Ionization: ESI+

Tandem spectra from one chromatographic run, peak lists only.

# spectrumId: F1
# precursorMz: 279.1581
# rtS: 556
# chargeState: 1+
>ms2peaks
279.1584 : 1.00
133.1009 : 0.98
187.1477 : 0.97
121.0646 : 0.83
145.1008 : 0.76
107.0853 : 0.73
131.0853 : 0.71
119.0854 : 0.65
95.0854 : 0.64
105.0697 : 0.63
159.1167 : 0.62
109.1010 : 0.59
93.0698 : 0.58
261.1841 : 0.58
261.1480 : 0.56
219.1377 : 0.54
215.1429 : 0.51
147.1164 : 0.50

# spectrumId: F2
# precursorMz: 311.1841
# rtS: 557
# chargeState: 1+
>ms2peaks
209.1169 : 1.00
237.1116 : 0.75
255.1222 : 0.11
293.1754 : 0.10
191.1064 : 0.08
153.0545 : 0.07
149.0961 : 0.07
311.1847 : 0.06
111.0437 : 0.06
181.0855 : 0.05
181.0493 : 0.05
145.1009 : 0.05
95.0853 : 0.04
219.1367 : 0.04
107.0854 : 0.04
181.1214 : 0.04
163.1113 : 0.04
93.0698 : 0.03

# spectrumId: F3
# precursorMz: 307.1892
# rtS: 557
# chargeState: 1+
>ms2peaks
307.1887 : 1.00
289.1789 : 0.64
145.1010 : 0.33
159.1166 : 0.32
119.0854 : 0.31
109.1009 : 0.28
133.1008 : 0.28
109.0648 : 0.28
93.0697 : 0.28
95.0852 : 0.28
271.1685 : 0.28
261.1844 : 0.27
173.1322 : 0.26
107.0854 : 0.26
121.1010 : 0.26
95.0489 : 0.24
135.0802 : 0.24
187.1114 : 0.23

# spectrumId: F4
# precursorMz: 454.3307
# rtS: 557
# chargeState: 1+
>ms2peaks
436.3209 : 1.00
454.3296 : 0.90
133.1010 : 0.84
107.0852 : 0.80
121.1010 : 0.79
119.0854 : 0.78
147.0800 : 0.77
145.1012 : 0.73
105.0697 : 0.69
93.0699 : 0.69
187.1482 : 0.68
159.1168 : 0.66
121.0647 : 0.63
131.0855 : 0.60
135.1164 : 0.60
147.1165 : 0.60
81.0699 : 0.58
161.1322 : 0.57

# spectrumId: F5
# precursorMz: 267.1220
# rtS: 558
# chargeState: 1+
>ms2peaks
107.0489 : 1.00
267.1215 : 0.49
83.0491 : 0.18
101.0595 : 0.09
159.0801 : 0.07
87.0803 : 0.07
193.1219 : 0.04
181.0858 : 0.04
121.0646 : 0.04
111.0803 : 0.04
235.1320 : 0.04
149.0596 : 0.04
161.0805 : 0.04
123.0801 : 0.03
207.1373 : 0.03
133.1010 : 0.03
119.0853 : 0.03
147.1169 : 0.03

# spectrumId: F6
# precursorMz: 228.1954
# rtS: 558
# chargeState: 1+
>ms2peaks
95.0853 : 1.00
175.1478 : 0.79
109.1010 : 0.67
81.0698 : 0.41
83.0855 : 0.38
193.1582 : 0.33
97.1010 : 0.29
133.1009 : 0.25
119.0853 : 0.20
228.1954 : 0.13
147.1165 : 0.13
151.1478 : 0.13
93.0697 : 0.12
111.0802 : 0.11
211.1689 : 0.10
97.0646 : 0.09
137.0958 : 0.09
149.1322 : 0.09

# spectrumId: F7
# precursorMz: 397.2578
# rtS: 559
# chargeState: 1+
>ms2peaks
267.1220 : 1.00
107.0489 : 0.25
149.0594 : 0.22
285.1323 : 0.20
323.1843 : 0.18
163.1114 : 0.14
219.1741 : 0.11
101.0595 : 0.09
83.0491 : 0.07
119.0701 : 0.06
161.0805 : 0.03
205.1217 : 0.03
379.3127 : 0.02
159.0803 : 0.02
107.0855 : 0.02
171.1166 : 0.02
81.0697 : 0.02
109.0643 : 0.02

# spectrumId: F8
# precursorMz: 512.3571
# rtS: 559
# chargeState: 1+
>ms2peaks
512.3575 : 1.00
494.3467 : 0.69
266.2108 : 0.23
241.1429 : 0.09
205.1218 : 0.07
476.3361 : 0.07
223.1323 : 0.06
149.1320 : 0.05
159.1168 : 0.04
177.1270 : 0.03
111.0802 : 0.03
93.0697 : 0.03
81.0699 : 0.02
121.0645 : 0.02
95.0853 : 0.02
133.1010 : 0.02
254.2110 : 0.02
139.0753 : 0.02

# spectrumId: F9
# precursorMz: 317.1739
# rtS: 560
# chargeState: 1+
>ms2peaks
317.1730 : 1.00
299.1631 : 0.25
299.1993 : 0.16
119.0852 : 0.16
145.1009 : 0.16
107.0854 : 0.16
257.1530 : 0.15
81.0699 : 0.14
271.1685 : 0.13
157.1011 : 0.13
133.1007 : 0.12
171.1163 : 0.12
109.0646 : 0.11
161.0958 : 0.11
95.0854 : 0.11
149.0961 : 0.11
109.1009 : 0.11
147.1165 : 0.11

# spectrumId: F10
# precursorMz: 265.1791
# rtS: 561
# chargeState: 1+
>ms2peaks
247.1687 : 1.00
229.1582 : 0.52
219.1740 : 0.51
145.1009 : 0.24
159.1165 : 0.21
201.1633 : 0.20
189.1269 : 0.17
211.1479 : 0.17
191.1064 : 0.15
187.1114 : 0.14
265.1798 : 0.14
119.0853 : 0.14
163.1115 : 0.13
149.0957 : 0.13
133.1008 : 0.13
179.1060 : 0.12
173.0958 : 0.12
107.0852 : 0.11

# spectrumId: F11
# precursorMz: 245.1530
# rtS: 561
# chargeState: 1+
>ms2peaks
245.1522 : 1.00
145.1009 : 0.54
173.0958 : 0.36
157.1010 : 0.35
201.1634 : 0.31
227.1424 : 0.30
159.1165 : 0.30
199.1477 : 0.26
143.0854 : 0.25
185.1318 : 0.24
161.0956 : 0.23
185.0954 : 0.21
171.1165 : 0.19
107.0852 : 0.16
117.0695 : 0.16
203.1423 : 0.15
227.1065 : 0.14
133.1009 : 0.14

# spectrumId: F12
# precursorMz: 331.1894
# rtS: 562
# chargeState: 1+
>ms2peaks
331.1888 : 1.00
313.1788 : 0.35
285.1842 : 0.23
107.0854 : 0.18
271.1688 : 0.18
119.0855 : 0.15
133.1010 : 0.14
121.1010 : 0.14
159.1170 : 0.13
157.1012 : 0.13
109.1010 : 0.13
95.0854 : 0.12
145.1011 : 0.12
183.1160 : 0.12
161.0955 : 0.12
197.1324 : 0.12
229.1229 : 0.12
105.0697 : 0.12

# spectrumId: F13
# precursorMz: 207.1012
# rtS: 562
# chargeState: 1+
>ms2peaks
189.0907 : 1.00
207.1011 : 0.21
147.0802 : 0.17
119.0854 : 0.16
105.0698 : 0.14
147.1165 : 0.13
161.0959 : 0.12
133.1011 : 0.12
149.0960 : 0.11
161.1324 : 0.09
189.1263 : 0.08
107.0855 : 0.08
91.0541 : 0.06
165.1272 : 0.06
133.0645 : 0.05
121.1010 : 0.05
123.0802 : 0.05
151.0753 : 0.05

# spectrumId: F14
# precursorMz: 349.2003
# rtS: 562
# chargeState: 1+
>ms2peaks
349.1991 : 1.00
331.1898 : 0.59
107.0854 : 0.58
159.1167 : 0.47
95.0855 : 0.47
119.0853 : 0.45
189.1269 : 0.45
133.1009 : 0.42
109.1011 : 0.42
93.0698 : 0.41
109.0647 : 0.39
271.1687 : 0.38
105.0696 : 0.36
157.1009 : 0.36
171.1165 : 0.36
145.1010 : 0.34
81.0699 : 0.33
123.0801 : 0.32

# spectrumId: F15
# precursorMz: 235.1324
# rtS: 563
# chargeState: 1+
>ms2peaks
179.0700 : 1.00
235.1321 : 0.76
175.1116 : 0.39
175.1481 : 0.35
217.1224 : 0.35
119.0856 : 0.28
189.1269 : 0.25
161.0963 : 0.25
133.1011 : 0.23
159.1166 : 0.23
147.1168 : 0.23
203.1063 : 0.22
107.0854 : 0.20
105.0697 : 0.19
157.1010 : 0.19
147.0803 : 0.17
161.1323 : 0.16
217.1577 : 0.16

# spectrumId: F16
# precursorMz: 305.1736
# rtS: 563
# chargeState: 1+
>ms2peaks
305.1735 : 1.00
287.1635 : 0.45
159.1169 : 0.23
245.1527 : 0.23
145.1008 : 0.22
287.1998 : 0.22
95.0854 : 0.21
171.1167 : 0.21
119.0853 : 0.21
109.0645 : 0.21
121.1010 : 0.20
157.1010 : 0.19
259.1685 : 0.19
227.1430 : 0.18
93.0698 : 0.18
161.0957 : 0.18
147.0801 : 0.18
107.0855 : 0.17

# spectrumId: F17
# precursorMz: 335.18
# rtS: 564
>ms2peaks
335.1832 : 1.00
317.1738 : 0.47
95.0854 : 0.41
93.0698 : 0.39
145.1011 : 0.39
303.1584 : 0.38
317.2103 : 0.36
119.0852 : 0.35
109.1012 : 0.34
161.0958 : 0.33
107.0855 : 0.32
159.1164 : 0.31
257.1534 : 0.31
81.0700 : 0.31
109.0647 : 0.30
135.0802 : 0.29
133.1008 : 0.29
121.1011 : 0.29

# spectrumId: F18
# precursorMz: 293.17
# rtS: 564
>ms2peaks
293.1740 : 1.00
261.1479 : 0.93
233.1532 : 0.86
109.1012 : 0.81
107.0855 : 0.73
119.0855 : 0.69
159.1169 : 0.56
95.0854 : 0.55
173.1322 : 0.54
275.1638 : 0.53
93.0697 : 0.52
81.0699 : 0.49
121.1009 : 0.49
109.0646 : 0.47
105.0696 : 0.47
215.1431 : 0.47
145.1010 : 0.46
135.0804 : 0.45

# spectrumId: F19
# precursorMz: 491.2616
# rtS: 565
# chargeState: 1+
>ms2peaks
491.2552 : 1.00
107.0854 : 0.24
93.0698 : 0.17
105.0697 : 0.17
121.1010 : 0.16
95.0853 : 0.16
133.1011 : 0.15
81.0698 : 0.14
95.0489 : 0.14
109.0648 : 0.14
119.0855 : 0.14
121.0647 : 0.13
109.1010 : 0.13
145.1008 : 0.13
123.1165 : 0.13
157.1008 : 0.13
147.1169 : 0.11
159.1172 : 0.11

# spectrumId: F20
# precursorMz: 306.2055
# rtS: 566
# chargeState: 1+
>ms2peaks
229.1585 : 1.00
187.1116 : 0.19
156.1020 : 0.19
84.0808 : 0.17
126.0913 : 0.16
161.0959 : 0.15
211.1481 : 0.15
95.0490 : 0.13
119.0854 : 0.12
133.1010 : 0.12
131.0854 : 0.10
105.0697 : 0.10
114.0912 : 0.10
173.0958 : 0.10
81.0700 : 0.09
107.0855 : 0.08
288.1958 : 0.08
147.0801 : 0.08

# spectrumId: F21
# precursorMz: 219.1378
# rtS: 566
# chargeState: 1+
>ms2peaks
219.1378 : 1.00
159.1167 : 0.31
204.1143 : 0.11
177.0908 : 0.10
187.1114 : 0.10
105.0698 : 0.06
201.1272 : 0.06
190.0985 : 0.06
157.1012 : 0.06
131.0854 : 0.06
191.1426 : 0.06
173.1322 : 0.05
145.1010 : 0.05
159.0806 : 0.04
119.0854 : 0.04
183.1162 : 0.04
189.0906 : 0.03
163.0753 : 0.03

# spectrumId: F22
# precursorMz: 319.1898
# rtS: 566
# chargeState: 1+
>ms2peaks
319.1890 : 1.00
301.2154 : 0.53
301.1787 : 0.49
145.1009 : 0.36
107.0854 : 0.35
95.0855 : 0.31
173.1322 : 0.30
273.1843 : 0.29
121.1010 : 0.29
109.1010 : 0.29
119.0853 : 0.29
93.0698 : 0.29
81.0700 : 0.27
245.1539 : 0.25
287.1637 : 0.25
133.1011 : 0.24
131.0853 : 0.24
159.1168 : 0.23

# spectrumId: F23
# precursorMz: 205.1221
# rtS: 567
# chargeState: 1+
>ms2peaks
205.1219 : 1.00
159.1166 : 0.89
131.0853 : 0.41
187.1114 : 0.27
145.1009 : 0.16
119.0854 : 0.12
149.0961 : 0.10
105.0698 : 0.10
177.1272 : 0.09
117.0696 : 0.08
163.1115 : 0.08
95.0489 : 0.08
144.0932 : 0.07
161.1322 : 0.07
121.1010 : 0.06
133.1010 : 0.06
107.0853 : 0.06
163.0750 : 0.05

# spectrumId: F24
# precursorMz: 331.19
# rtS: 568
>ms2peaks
331.1884 : 1.00
313.1788 : 0.44
171.1165 : 0.24
185.1321 : 0.23
285.1840 : 0.22
271.1689 : 0.21
119.0854 : 0.20
213.1269 : 0.17
133.1012 : 0.17
145.1010 : 0.17
314.1817 : 0.17
93.0698 : 0.17
107.0852 : 0.17
157.1008 : 0.16
81.0699 : 0.16
209.1326 : 0.16
255.1379 : 0.16
109.1010 : 0.15

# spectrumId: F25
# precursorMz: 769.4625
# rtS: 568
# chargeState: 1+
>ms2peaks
769.4634 : 1.00
709.4421 : 0.23
691.4307 : 0.10
751.4557 : 0.04
673.4218 : 0.04
230.2489 : 0.02
655.4142 : 0.01
135.0803 : 0.01

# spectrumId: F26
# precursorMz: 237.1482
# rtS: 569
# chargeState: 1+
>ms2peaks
161.1322 : 1.00
219.1378 : 0.94
205.1221 : 0.94
159.1166 : 0.89
191.1427 : 0.23
131.0853 : 0.20
187.1114 : 0.19
119.0854 : 0.19
177.1271 : 0.18
133.1009 : 0.16
237.1478 : 0.16
121.1010 : 0.12
135.1166 : 0.12
105.0697 : 0.10
177.0910 : 0.08
107.0854 : 0.08
163.1115 : 0.08
149.0959 : 0.08

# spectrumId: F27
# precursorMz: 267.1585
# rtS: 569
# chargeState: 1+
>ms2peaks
179.0701 : 1.00
235.1326 : 0.59
165.0908 : 0.21
267.1555 : 0.16
151.0752 : 0.12
175.1114 : 0.10
105.0696 : 0.09
95.0854 : 0.08
147.1166 : 0.08
133.1011 : 0.07
189.1273 : 0.07
123.0805 : 0.07
109.0646 : 0.07
121.1010 : 0.07
107.0855 : 0.07
135.0804 : 0.07
211.0956 : 0.07
119.0854 : 0.07

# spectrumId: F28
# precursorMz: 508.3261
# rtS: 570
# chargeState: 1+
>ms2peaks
104.1069 : 1.00
508.3285 : 0.88
132.1018 : 0.25
178.1076 : 0.05
95.0855 : 0.05
109.1011 : 0.05
86.0965 : 0.05
107.0854 : 0.05
119.0855 : 0.03
133.1014 : 0.03
97.0647 : 0.03
105.0698 : 0.03
147.1166 : 0.03
95.0491 : 0.03
81.0701 : 0.03
159.1172 : 0.03
230.2480 : 0.03
93.0698 : 0.03

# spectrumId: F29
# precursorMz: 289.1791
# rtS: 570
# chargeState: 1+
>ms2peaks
289.1790 : 1.00
151.0752 : 0.60
171.1167 : 0.54
271.1688 : 0.47
229.1584 : 0.21
161.0961 : 0.21
173.0961 : 0.19
159.1168 : 0.18
145.1009 : 0.18
119.0852 : 0.18
187.1118 : 0.18
133.1008 : 0.16
243.1736 : 0.16
157.1011 : 0.15
109.0646 : 0.15
185.1325 : 0.14
95.0856 : 0.14
231.1380 : 0.14

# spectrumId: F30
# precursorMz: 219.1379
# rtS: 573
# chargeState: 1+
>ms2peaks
219.1378 : 1.00
173.1323 : 0.23
159.1167 : 0.23
145.1010 : 0.14
131.0853 : 0.10
201.1272 : 0.10
187.1117 : 0.09
177.0909 : 0.08
191.1427 : 0.08
159.0801 : 0.07
204.1143 : 0.07
105.0699 : 0.06
119.0854 : 0.05
107.0854 : 0.05
133.1010 : 0.05
163.0753 : 0.04
173.0964 : 0.04
117.0699 : 0.04

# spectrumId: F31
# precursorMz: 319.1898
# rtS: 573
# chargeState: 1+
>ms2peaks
319.1892 : 1.00
301.1789 : 0.54
107.0855 : 0.34
145.1012 : 0.34
287.1635 : 0.31
159.1167 : 0.29
133.1011 : 0.28
119.0854 : 0.28
121.1011 : 0.28
109.1011 : 0.27
301.2151 : 0.26
157.1012 : 0.26
273.1844 : 0.25
93.0697 : 0.25
105.0698 : 0.24
81.0700 : 0.24
171.1168 : 0.24
109.0648 : 0.24

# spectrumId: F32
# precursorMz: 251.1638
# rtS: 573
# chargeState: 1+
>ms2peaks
219.1379 : 1.00
251.1620 : 0.63
173.1324 : 0.48
191.1429 : 0.16
145.1010 : 0.15
131.0854 : 0.11
159.1167 : 0.07
233.1536 : 0.06
107.0853 : 0.06
133.1012 : 0.05
105.0697 : 0.05
149.0961 : 0.05
177.0908 : 0.05
93.0699 : 0.05
191.1064 : 0.05
135.0802 : 0.05
95.0855 : 0.04
119.0855 : 0.04

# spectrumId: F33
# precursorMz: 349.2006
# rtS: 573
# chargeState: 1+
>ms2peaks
349.1991 : 1.00
107.0855 : 0.48
331.1902 : 0.48
109.1012 : 0.42
133.1008 : 0.42
95.0856 : 0.38
105.0696 : 0.37
93.0697 : 0.36
119.0854 : 0.36
121.1011 : 0.35
145.1011 : 0.35
303.1942 : 0.35
317.1742 : 0.35
151.1119 : 0.34
123.0804 : 0.33
173.1319 : 0.29
285.1839 : 0.29
157.1008 : 0.28

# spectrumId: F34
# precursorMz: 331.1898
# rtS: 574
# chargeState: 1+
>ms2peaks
331.1891 : 1.00
285.1838 : 0.35
313.1788 : 0.34
271.1688 : 0.23
105.0698 : 0.21
267.1741 : 0.20
107.0855 : 0.19
119.0853 : 0.19
95.0854 : 0.18
197.1319 : 0.18
257.1533 : 0.18
81.0699 : 0.17
157.1011 : 0.17
93.0700 : 0.17
133.1011 : 0.17
161.0959 : 0.16
145.1012 : 0.15
171.1168 : 0.15

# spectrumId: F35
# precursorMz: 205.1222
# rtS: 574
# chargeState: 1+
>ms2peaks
205.1221 : 1.00
159.1167 : 0.44
145.1011 : 0.26
187.1116 : 0.23
131.0854 : 0.21
121.1011 : 0.11
119.0852 : 0.11
105.0700 : 0.11
163.1113 : 0.10
147.0800 : 0.10
107.0852 : 0.10
177.1265 : 0.10
135.0801 : 0.09
117.0700 : 0.08
133.1012 : 0.07
163.0751 : 0.07
93.0695 : 0.07
121.0649 : 0.06

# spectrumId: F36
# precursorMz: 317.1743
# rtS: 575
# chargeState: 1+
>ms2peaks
317.1729 : 1.00
299.1634 : 0.42
299.1996 : 0.37
107.0853 : 0.29
119.0854 : 0.27
271.1689 : 0.27
145.1009 : 0.26
81.0699 : 0.26
135.1169 : 0.25
185.1323 : 0.25
95.0854 : 0.24
93.0698 : 0.24
197.1319 : 0.23
133.1012 : 0.23
135.0803 : 0.23
171.1165 : 0.22
161.0964 : 0.22
153.1272 : 0.21

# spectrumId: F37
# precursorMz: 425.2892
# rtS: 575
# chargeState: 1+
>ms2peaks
109.1011 : 1.00
95.0490 : 0.33
155.0701 : 0.31
193.1584 : 0.14
93.0698 : 0.13
81.0699 : 0.12
159.1166 : 0.11
109.0647 : 0.10
121.1010 : 0.09
83.0492 : 0.09
123.1166 : 0.09
135.1166 : 0.09
151.1116 : 0.08
95.0854 : 0.08
107.0854 : 0.08
137.0596 : 0.07
145.1010 : 0.05
177.1273 : 0.05

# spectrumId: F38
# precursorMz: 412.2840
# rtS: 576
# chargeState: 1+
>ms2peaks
112.0755 : 1.00
96.0806 : 0.55
394.2744 : 0.51
93.0698 : 0.46
119.0855 : 0.45
107.0855 : 0.35
145.1009 : 0.32
204.1015 : 0.31
105.0697 : 0.30
81.0699 : 0.30
95.0856 : 0.29
269.1890 : 0.29
159.1164 : 0.28
147.1168 : 0.27
188.1063 : 0.26
133.1010 : 0.25
121.1010 : 0.25
91.0541 : 0.24

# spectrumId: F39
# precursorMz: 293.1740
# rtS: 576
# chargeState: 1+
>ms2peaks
237.1119 : 1.00
209.1170 : 0.76
181.0493 : 0.29
191.1065 : 0.23
153.0545 : 0.16
219.1013 : 0.12
293.1739 : 0.11
248.2006 : 0.09
265.1794 : 0.08
111.0439 : 0.08
195.1013 : 0.06
163.1117 : 0.06
261.1482 : 0.05
181.1219 : 0.05
149.0961 : 0.05
107.0855 : 0.05
145.1010 : 0.05
275.1637 : 0.05

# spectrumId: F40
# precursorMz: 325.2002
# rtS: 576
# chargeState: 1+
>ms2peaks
237.1119 : 1.00
209.1170 : 0.67
181.0493 : 0.15
293.1741 : 0.14
191.1064 : 0.13
269.1376 : 0.09
153.0545 : 0.09
219.1014 : 0.07
265.1792 : 0.05
111.0439 : 0.05
111.0803 : 0.04
163.1115 : 0.03
181.1221 : 0.03
163.0389 : 0.02
149.0960 : 0.02
195.1010 : 0.02
167.1066 : 0.02
177.0907 : 0.02

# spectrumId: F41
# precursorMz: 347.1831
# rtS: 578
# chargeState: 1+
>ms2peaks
347.1829 : 1.00
329.1736 : 0.16
315.1574 : 0.16
95.0854 : 0.14
93.0699 : 0.13
119.0856 : 0.13
107.0855 : 0.13
329.2097 : 0.12
157.1015 : 0.12
159.1169 : 0.12
133.1009 : 0.12
109.1011 : 0.12
105.0696 : 0.11
91.0542 : 0.11
81.0699 : 0.11
145.1010 : 0.10
131.0854 : 0.10
109.0646 : 0.10

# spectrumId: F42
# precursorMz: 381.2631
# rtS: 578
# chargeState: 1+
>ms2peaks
147.1167 : 1.00
81.0700 : 0.85
381.2605 : 0.79
105.0698 : 0.75
119.0855 : 0.46
91.0542 : 0.41
95.0855 : 0.41
121.1010 : 0.33
79.0543 : 0.29
93.0698 : 0.27
107.0854 : 0.23
171.0625 : 0.23
210.1851 : 0.19
143.0701 : 0.16
145.1011 : 0.15
97.0647 : 0.15
109.1011 : 0.15
85.0649 : 0.13

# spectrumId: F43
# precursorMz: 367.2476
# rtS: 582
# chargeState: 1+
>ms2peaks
109.1010 : 1.00
181.0857 : 0.22
133.1007 : 0.18
81.0700 : 0.18
121.1010 : 0.18
107.0855 : 0.18
83.0492 : 0.17
145.1009 : 0.15
119.0853 : 0.15
159.1165 : 0.14
157.1011 : 0.13
151.1115 : 0.13
95.0854 : 0.13
95.0489 : 0.13
105.0698 : 0.13
93.0698 : 0.13
147.0802 : 0.12
135.0804 : 0.12

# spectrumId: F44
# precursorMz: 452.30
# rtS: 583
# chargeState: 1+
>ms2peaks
311.2570 : 1.00
97.0647 : 0.26
95.0853 : 0.25
81.0700 : 0.21
109.1009 : 0.19
93.0698 : 0.19
107.0855 : 0.18
121.1012 : 0.17
119.0854 : 0.16
105.0699 : 0.15
159.1160 : 0.15
85.0649 : 0.14
133.1007 : 0.14
131.0855 : 0.13
141.0910 : 0.13
145.1010 : 0.12
123.0802 : 0.11
147.1170 : 0.11

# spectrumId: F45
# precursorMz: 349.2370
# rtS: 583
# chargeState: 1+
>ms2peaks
257.1894 : 1.00
215.1793 : 0.96
233.1169 : 0.57
349.2371 : 0.57
229.1947 : 0.55
239.1792 : 0.54
173.1322 : 0.52
159.1167 : 0.50
119.0854 : 0.45
131.0853 : 0.43
145.1010 : 0.42
133.1009 : 0.39
95.0854 : 0.37
81.0700 : 0.37
107.0854 : 0.36
121.1010 : 0.34
105.0698 : 0.33
93.0697 : 0.31

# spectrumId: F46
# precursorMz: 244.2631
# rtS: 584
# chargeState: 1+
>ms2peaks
226.2527 : 1.00
244.2636 : 0.14
83.0855 : 0.10
97.1011 : 0.09
111.1166 : 0.01
91.0542 : 0.01
227.0904 : 0.01

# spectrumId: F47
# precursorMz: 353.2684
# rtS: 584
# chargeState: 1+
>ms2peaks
85.1011 : 1.00
317.2466 : 0.26
287.2362 : 0.19
299.2358 : 0.18
161.1322 : 0.16
173.1322 : 0.15
185.1320 : 0.12
159.1166 : 0.12
119.0853 : 0.12
105.0697 : 0.11
187.1478 : 0.11
95.0854 : 0.11
335.2576 : 0.10
145.1009 : 0.09
131.0854 : 0.09
83.0855 : 0.07
93.0697 : 0.07
81.0699 : 0.07

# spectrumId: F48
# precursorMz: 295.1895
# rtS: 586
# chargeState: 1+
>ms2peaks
263.1636 : 1.00
203.1425 : 0.29
99.0440 : 0.28
207.1013 : 0.26
95.0855 : 0.26
161.0958 : 0.24
107.0854 : 0.23
81.0699 : 0.23
119.0854 : 0.23
133.1010 : 0.20
109.1010 : 0.20
245.1530 : 0.20
95.0489 : 0.20
121.1009 : 0.19
221.1165 : 0.18
175.1113 : 0.18
111.0438 : 0.17
205.1217 : 0.17

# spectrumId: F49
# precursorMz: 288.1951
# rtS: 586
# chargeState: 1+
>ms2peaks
200.1428 : 1.00
218.1536 : 0.66
125.0959 : 0.50
232.1691 : 0.49
214.1579 : 0.43
146.0957 : 0.34
106.0861 : 0.32
162.1277 : 0.31
167.1430 : 0.31
226.2164 : 0.31
221.1530 : 0.25
149.1325 : 0.24
256.1768 : 0.20
97.0646 : 0.20
107.0855 : 0.20
253.1797 : 0.18
85.0284 : 0.18
95.0854 : 0.16

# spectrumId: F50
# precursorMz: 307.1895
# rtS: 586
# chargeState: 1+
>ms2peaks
155.1064 : 1.00
307.1885 : 0.59
113.0959 : 0.57
261.1844 : 0.51
289.1790 : 0.38
95.0855 : 0.35
97.0647 : 0.33
275.1637 : 0.26
107.0853 : 0.25
109.0647 : 0.24
145.1011 : 0.24
119.0854 : 0.23
93.0697 : 0.23
85.0648 : 0.22
159.1164 : 0.21
121.1010 : 0.20
229.1587 : 0.20
249.1481 : 0.20

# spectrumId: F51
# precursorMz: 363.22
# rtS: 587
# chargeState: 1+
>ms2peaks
331.1893 : 1.00
107.0854 : 0.97
81.0700 : 0.94
95.0854 : 0.93
119.0854 : 0.90
109.1012 : 0.86
93.0698 : 0.86
121.1010 : 0.82
157.1011 : 0.81
105.0698 : 0.77
159.1164 : 0.76
145.1008 : 0.74
135.0801 : 0.73
175.1112 : 0.73
147.1165 : 0.71
131.0854 : 0.68
345.2043 : 0.66
133.1009 : 0.65

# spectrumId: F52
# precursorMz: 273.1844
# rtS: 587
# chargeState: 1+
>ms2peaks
273.1843 : 1.00
255.1736 : 0.29
101.0596 : 0.28
157.1009 : 0.21
213.1273 : 0.21
171.1163 : 0.21
185.1322 : 0.17
215.1431 : 0.17
145.1010 : 0.16
143.0859 : 0.15
199.1114 : 0.15
95.0855 : 0.14
107.0855 : 0.14
159.1167 : 0.14
81.0699 : 0.13
119.0857 : 0.12
227.1791 : 0.12
197.1326 : 0.12

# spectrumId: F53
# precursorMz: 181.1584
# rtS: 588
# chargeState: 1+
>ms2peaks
181.1584 : 1.00
125.0959 : 0.87
111.0802 : 0.11
97.0646 : 0.11
107.0854 : 0.09
121.1010 : 0.07
139.1113 : 0.04
83.0492 : 0.04
163.1115 : 0.03
81.0699 : 0.03
93.0698 : 0.03
116.9718 : 0.03
135.1165 : 0.03
95.0854 : 0.02
125.0599 : 0.02
123.1166 : 0.02
109.1009 : 0.02
83.0854 : 0.02

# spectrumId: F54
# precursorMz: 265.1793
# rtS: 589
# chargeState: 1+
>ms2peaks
265.1792 : 1.00
233.1531 : 0.47
201.1273 : 0.40
247.1687 : 0.38
95.0854 : 0.36
107.0854 : 0.36
145.1009 : 0.36
119.0855 : 0.35
93.0698 : 0.33
105.0698 : 0.32
173.1323 : 0.32
233.1173 : 0.31
159.1167 : 0.31
175.1114 : 0.31
205.1586 : 0.30
133.1009 : 0.28
191.1062 : 0.28
121.1010 : 0.28

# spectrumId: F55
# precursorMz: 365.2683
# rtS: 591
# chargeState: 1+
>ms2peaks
119.0854 : 1.00
159.1166 : 0.97
109.1011 : 0.96
95.0854 : 0.94
173.1324 : 0.92
107.0853 : 0.86
145.1013 : 0.85
81.0699 : 0.75
97.1011 : 0.75
121.1010 : 0.68
131.0855 : 0.68
185.1321 : 0.68
147.1165 : 0.67
105.0698 : 0.65
133.1009 : 0.64
93.0696 : 0.62
157.1012 : 0.59
109.0648 : 0.57

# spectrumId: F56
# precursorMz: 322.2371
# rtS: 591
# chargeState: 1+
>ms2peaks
221.1536 : 1.00
171.1377 : 0.42
322.2383 : 0.29
305.2104 : 0.18
238.1807 : 0.14
109.1014 : 0.13
81.0699 : 0.12
121.1009 : 0.11
95.0854 : 0.11
305.1741 : 0.11
287.1990 : 0.10
107.0853 : 0.10
93.0698 : 0.09
133.1011 : 0.09
147.1165 : 0.09
119.0854 : 0.08
145.1008 : 0.08
85.0647 : 0.08

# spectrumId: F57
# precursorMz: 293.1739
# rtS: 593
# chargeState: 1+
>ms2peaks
237.1119 : 1.00
209.1170 : 0.76
181.0493 : 0.29
191.1064 : 0.23
153.0544 : 0.16
219.1014 : 0.11
293.1732 : 0.09
111.0439 : 0.08
265.1791 : 0.06
195.1012 : 0.05
261.1479 : 0.05
163.1115 : 0.04
125.0596 : 0.04
149.0960 : 0.04
181.1220 : 0.04
163.0387 : 0.04
139.0752 : 0.03
145.1010 : 0.03

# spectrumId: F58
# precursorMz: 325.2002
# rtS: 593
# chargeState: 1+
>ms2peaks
237.1118 : 1.00
209.1169 : 0.63
293.1746 : 0.16
181.0493 : 0.15
191.1065 : 0.13
153.0545 : 0.09
219.1013 : 0.07
265.1798 : 0.06
269.1375 : 0.06
95.0854 : 0.04
111.0438 : 0.04
133.1011 : 0.04
121.1011 : 0.04
149.0961 : 0.04
107.0854 : 0.03
81.0699 : 0.03
109.1009 : 0.03
111.0803 : 0.03

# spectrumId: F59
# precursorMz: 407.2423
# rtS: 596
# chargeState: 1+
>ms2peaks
407.2422 : 1.00
107.0856 : 0.58
95.0854 : 0.57
93.0699 : 0.54
105.0699 : 0.48
81.0700 : 0.47
109.1012 : 0.45
157.1016 : 0.45
119.0855 : 0.45
121.1010 : 0.43
145.1005 : 0.43
159.1166 : 0.42
357.2051 : 0.41
133.1010 : 0.41
123.0801 : 0.40
97.0647 : 0.40
109.0648 : 0.40
95.0490 : 0.38

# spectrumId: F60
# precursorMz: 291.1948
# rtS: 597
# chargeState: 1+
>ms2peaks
191.1428 : 1.00
291.1946 : 1.00
231.1379 : 0.44
273.1843 : 0.42
233.1532 : 0.34
207.1378 : 0.33
135.0804 : 0.32
107.0854 : 0.28
119.0852 : 0.27
109.0646 : 0.26
95.0853 : 0.25
171.1167 : 0.25
121.1010 : 0.24
133.1008 : 0.24
157.1009 : 0.23
137.0595 : 0.22
109.1011 : 0.20
145.1010 : 0.20

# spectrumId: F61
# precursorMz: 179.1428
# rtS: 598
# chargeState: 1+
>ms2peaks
179.1427 : 1.00
121.1010 : 0.42
161.1323 : 0.32
109.1010 : 0.29
109.0647 : 0.19
107.0854 : 0.19
119.0854 : 0.15
105.0698 : 0.15
95.0854 : 0.13
123.0802 : 0.13
95.0490 : 0.12
137.0958 : 0.08
133.1011 : 0.08
85.0647 : 0.07
91.0542 : 0.06
93.0697 : 0.06
137.1323 : 0.05
81.0699 : 0.05

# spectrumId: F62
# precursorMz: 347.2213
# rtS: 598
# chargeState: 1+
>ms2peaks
347.2209 : 1.00
163.1115 : 0.70
121.1010 : 0.67
107.0854 : 0.64
145.1010 : 0.61
119.0854 : 0.60
81.0699 : 0.58
93.0698 : 0.56
95.0855 : 0.56
159.1165 : 0.54
329.2109 : 0.53
303.1950 : 0.51
105.0698 : 0.49
133.1009 : 0.47
109.1011 : 0.44
173.0956 : 0.43
157.1009 : 0.40
131.0854 : 0.38

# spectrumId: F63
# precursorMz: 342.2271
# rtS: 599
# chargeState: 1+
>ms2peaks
279.1948 : 1.00
275.1636 : 0.87
293.1742 : 0.54
229.1586 : 0.45
325.2009 : 0.39
149.0960 : 0.34
247.1690 : 0.34
84.0808 : 0.27
257.1531 : 0.23
311.1845 : 0.20
191.1064 : 0.19
201.1635 : 0.17
219.1016 : 0.12
215.1430 : 0.10
107.0854 : 0.10
165.0909 : 0.09
159.1164 : 0.07
223.1320 : 0.06

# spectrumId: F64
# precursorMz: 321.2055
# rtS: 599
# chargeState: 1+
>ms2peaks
321.2052 : 1.00
219.1377 : 0.51
89.0596 : 0.48
191.1430 : 0.24
95.0853 : 0.20
289.1791 : 0.20
121.1012 : 0.20
107.0854 : 0.18
165.0910 : 0.18
303.1945 : 0.17
155.1062 : 0.17
109.1011 : 0.16
85.1011 : 0.16
105.0697 : 0.16
133.1007 : 0.16
145.1008 : 0.16
119.0853 : 0.15
81.0699 : 0.15

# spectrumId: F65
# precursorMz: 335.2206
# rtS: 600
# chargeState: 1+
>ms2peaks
335.2195 : 1.00
95.0854 : 0.32
109.1011 : 0.30
317.2107 : 0.28
81.0700 : 0.26
107.0853 : 0.26
93.0697 : 0.25
119.0854 : 0.25
133.1010 : 0.25
123.0802 : 0.21
147.1168 : 0.21
121.1010 : 0.20
149.0961 : 0.20
105.0698 : 0.19
97.0647 : 0.19
145.1008 : 0.18
173.1322 : 0.18
159.1169 : 0.18

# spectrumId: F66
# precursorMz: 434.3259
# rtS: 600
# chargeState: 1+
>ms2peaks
112.1119 : 1.00
434.3259 : 0.56
416.3154 : 0.21
398.3047 : 0.04
177.1271 : 0.03
93.0697 : 0.03
164.1432 : 0.02
266.2107 : 0.01

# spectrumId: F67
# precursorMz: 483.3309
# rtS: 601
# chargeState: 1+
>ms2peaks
125.0595 : 1.00
143.0701 : 0.57
465.3205 : 0.49
83.0491 : 0.49
135.1166 : 0.47
95.0854 : 0.44
81.0699 : 0.34
121.1010 : 0.33
109.1011 : 0.32
133.1009 : 0.31
107.0854 : 0.31
93.0698 : 0.30
147.1167 : 0.29
429.2994 : 0.28
447.3037 : 0.28
175.1480 : 0.27
173.1321 : 0.26
159.1165 : 0.25

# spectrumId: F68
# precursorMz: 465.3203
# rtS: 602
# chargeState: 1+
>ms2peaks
125.0596 : 1.00
285.2421 : 0.90
95.0854 : 0.76
83.0492 : 0.59
81.0699 : 0.58
93.0698 : 0.46
135.1168 : 0.46
109.1011 : 0.46
133.1010 : 0.45
143.0702 : 0.41
107.0854 : 0.40
145.1012 : 0.39
119.0855 : 0.39
121.1011 : 0.38
105.0699 : 0.36
147.1168 : 0.29
211.2053 : 0.28
97.0647 : 0.28

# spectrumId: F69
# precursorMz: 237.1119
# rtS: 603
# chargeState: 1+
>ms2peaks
209.1169 : 1.00
237.1109 : 0.46
181.0492 : 0.44
153.0545 : 0.36
111.0439 : 0.33
191.1063 : 0.27
181.1219 : 0.12
125.0595 : 0.11
219.1015 : 0.11
195.1011 : 0.11
163.1115 : 0.10
163.0389 : 0.09
107.0854 : 0.08
111.0803 : 0.08
83.0493 : 0.08
159.1170 : 0.08
149.0959 : 0.08
95.0856 : 0.07

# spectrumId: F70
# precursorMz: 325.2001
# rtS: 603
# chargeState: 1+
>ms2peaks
209.1166 : 1.00
237.1114 : 0.84
269.1372 : 0.17
153.0541 : 0.09
293.1734 : 0.07
191.1060 : 0.06
111.0437 : 0.06
181.0489 : 0.06
325.1997 : 0.04
115.0386 : 0.03
181.1217 : 0.03
219.1009 : 0.03
251.1267 : 0.03
163.1112 : 0.02
149.0956 : 0.01
125.0592 : 0.01
163.0383 : 0.01

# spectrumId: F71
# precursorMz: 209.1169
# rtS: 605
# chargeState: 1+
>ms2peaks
209.1166 : 1.00
153.0543 : 0.30
191.1061 : 0.29
181.1220 : 0.25
111.0438 : 0.25
125.0593 : 0.19
163.1115 : 0.15
83.0492 : 0.13
149.0959 : 0.12
107.0855 : 0.11
121.1011 : 0.11
93.0697 : 0.10
135.1165 : 0.10
135.0804 : 0.09
109.0282 : 0.09
81.0699 : 0.08
95.0853 : 0.07
97.0644 : 0.07

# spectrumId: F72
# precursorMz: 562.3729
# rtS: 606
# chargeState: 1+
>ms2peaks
104.1068 : 1.00
562.3730 : 0.69
132.1017 : 0.23
178.1070 : 0.06
86.0963 : 0.04

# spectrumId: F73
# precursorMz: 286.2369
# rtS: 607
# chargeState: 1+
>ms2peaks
156.1017 : 1.00
128.1067 : 0.50
174.1122 : 0.15
286.2367 : 0.05

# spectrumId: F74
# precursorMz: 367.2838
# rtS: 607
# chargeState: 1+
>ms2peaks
109.1009 : 1.00
95.0855 : 0.89
81.0699 : 0.77
121.1011 : 0.73
107.0853 : 0.70
93.0697 : 0.69
119.0854 : 0.68
159.1163 : 0.64
161.1326 : 0.61
105.0697 : 0.60
131.0853 : 0.60
145.1010 : 0.54
149.0961 : 0.53
185.1319 : 0.52
331.2607 : 0.50
173.1324 : 0.50
135.0800 : 0.48
133.1004 : 0.47
